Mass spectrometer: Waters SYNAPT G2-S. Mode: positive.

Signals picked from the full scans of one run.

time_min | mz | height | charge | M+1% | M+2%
0.14 | 473.451 | 2.3e2 | - | - | -
0.17 | 278.953 | 2.0e2 | - | - | -
0.21 | 403.411 | 2.6e2 | - | - | -
0.21 | 373.120 | 1.7e2 | - | - | -
0.23 | 418.239 | 3.1e2 | - | - | -
0.23 | 332.968 | 3.0e2 | - | - | -
0.23 | 150.112 | 2.0e2 | - | - | -
0.23 | 681.989 | 2.0e2 | - | - | -
0.23 | 430.439 | 1.8e2 | - | - | -
0.23 | 332.958 | 1.8e2 | - | - | -
0.23 | 504.103 | 1.7e2 | - | - | -
0.24 | 615.452 | 2.7e2 | - | - | -
0.24 | 375.210 | 2.2e2 | - | - | -
0.24 | 788.223 | 1.8e2 | - | - | -
0.26 | 472.450 | 3.2e2 | - | - | -
0.26 | 282.047 | 2.4e2 | - | - | -
0.28 | 326.967 | 3.2e2 | - | - | -
0.28 | 663.453 | 2.5e2 | - | - | -
0.28 | 240.228 | 1.9e2 | - | - | -
0.28 | 763.172 | 1.8e2 | - | - | -
0.31 | 422.475 | 2.1e2 | - | - | -
0.32 | 836.244 | 4.1e2 | - | - | -
0.32 | 104.992 | 2.6e2 | - | - | -
0.34 | 365.159 | 1.7e2 | - | - | -
0.37 | 342.017 | 2.8e2 | - | - | -
0.37 | 519.137 | 2.4e2 | - | - | -
0.37 | 591.384 | 2.0e2 | - | - | -
0.37 | 803.231 | 1.7e2 | - | - | -
0.39 | 542.566 | 2.8e2 | - | - | -
0.39 | 389.091 | 1.9e2 | - | - | -
0.39 | 332.917 | 1.8e2 | - | - | -
0.41 | 240.229 | 2.6e2 | - | - | -
0.44 | 376.354 | 2.9e2 | - | - | -
0.44 | 327.382 | 2.0e2 | - | - | -
0.46 | 332.354 | 2.6e2 | - | - | -
0.48 | 209.172 | 3.0e2 | - | - | -
0.48 | 409.183 | 2.8e2 | - | - | -
0.48 | 332.884 | 2.4e2 | - | - | -
0.48 | 332.928 | 2.3e2 | - | - | -
0.48 | 659.481 | 1.7e2 | - | - | -
0.49 | 803.240 | 3.4e2 | - | - | -
0.49 | 376.931 | 2.9e2 | - | - | -
0.49 | 365.154 | 2.7e2 | - | - | -
0.49 | 126.055 | 2.6e2 | - | - | -
0.51 | 368.428 | 2.3e2 | - | - | -
0.51 | 283.045 | 1.8e2 | - | - | -
0.51 | 649.431 | 1.8e2 | - | - | -
0.53 | 689.202 | 2.9e2 | - | - | -
0.53 | 787.216 | 1.9e2 | - | - | -
0.55 | 489.057 | 2.8e2 | - | - | -
0.55 | 136.940 | 2.6e2 | - | - | -
0.55 | 327.379 | 2.1e2 | - | - | -
0.55 | 214.252 | 1.9e2 | - | - | -
0.55 | 359.240 | 1.7e2 | - | - | -
0.57 | 360.954 | 4.2e2 | - | - | -
0.57 | 782.155 | 3.4e2 | - | - | -
0.57 | 332.308 | 2.6e2 | - | - | -
0.57 | 326.963 | 2.6e2 | - | - | -
0.57 | 726.227 | 2.5e2 | - | - | -
0.57 | 522.587 | 2.4e2 | - | - | -
0.57 | 403.104 | 2.2e2 | - | - | -
0.57 | 615.404 | 2.1e2 | - | - | -
0.59 | 338.965 | 2.7e2 | - | - | -
0.59 | 375.092 | 2.1e2 | - | - | -
0.59 | 209.200 | 1.8e2 | - | - | -
0.61 | 111.091 | 3.7e2 | - | - | -
0.61 | 474.458 | 3.5e2 | - | - | -
0.61 | 472.449 | 3.4e2 | - | - | -
0.61 | 373.184 | 2.7e2 | - | - | -
0.61 | 635.409 | 1.9e2 | - | - | -
0.61 | 531.532 | 1.8e2 | - | - | -
0.61 | 413.264 | 1.8e2 | - | - | -
0.61 | 429.093 | 1.7e2 | - | - | -
0.63 | 763.224 | 2.6e2 | - | - | -
0.63 | 547.360 | 1.9e2 | - | - | -
0.64 | 542.562 | 3.6e2 | - | - | -
0.64 | 312.361 | 3.4e2 | - | - | -
0.64 | 346.345 | 2.9e2 | - | - | -
0.64 | 417.032 | 2.1e2 | - | - | -
0.64 | 633.103 | 2.0e2 | - | - | -
0.64 | 747.529 | 1.9e2 | - | - | -
0.66 | 212.234 | 2.6e2 | - | - | -
0.66 | 488.501 | 1.9e2 | - | - | -
0.66 | 709.133 | 1.7e2 | - | - | -
0.68 | 360.958 | 3.5e2 | - | - | -
0.68 | 526.428 | 1.9e2 | - | - | -
0.68 | 357.012 | 1.9e2 | - | - | -
0.68 | 209.011 | 1.9e2 | - | - | -
0.69 | 258.279 | 3.8e2 | - | - | -
0.69 | 209.154 | 3.4e2 | - | - | -
0.69 | 242.282 | 2.8e2 | - | - | -
0.73 | 785.235 | 3.0e2 | - | - | -
0.73 | 360.335 | 2.9e2 | - | - | -
0.73 | 637.462 | 2.4e2 | - | - | -
0.73 | 213.113 | 2.2e2 | - | - | -
0.73 | 374.377 | 2.2e2 | - | - | -
0.73 | 283.050 | 2.0e2 | - | - | -
0.73 | 332.965 | 1.8e2 | - | - | -
0.75 | 306.304 | 3.6e2 | - | - | -
0.75 | 333.037 | 2.5e2 | - | - | -
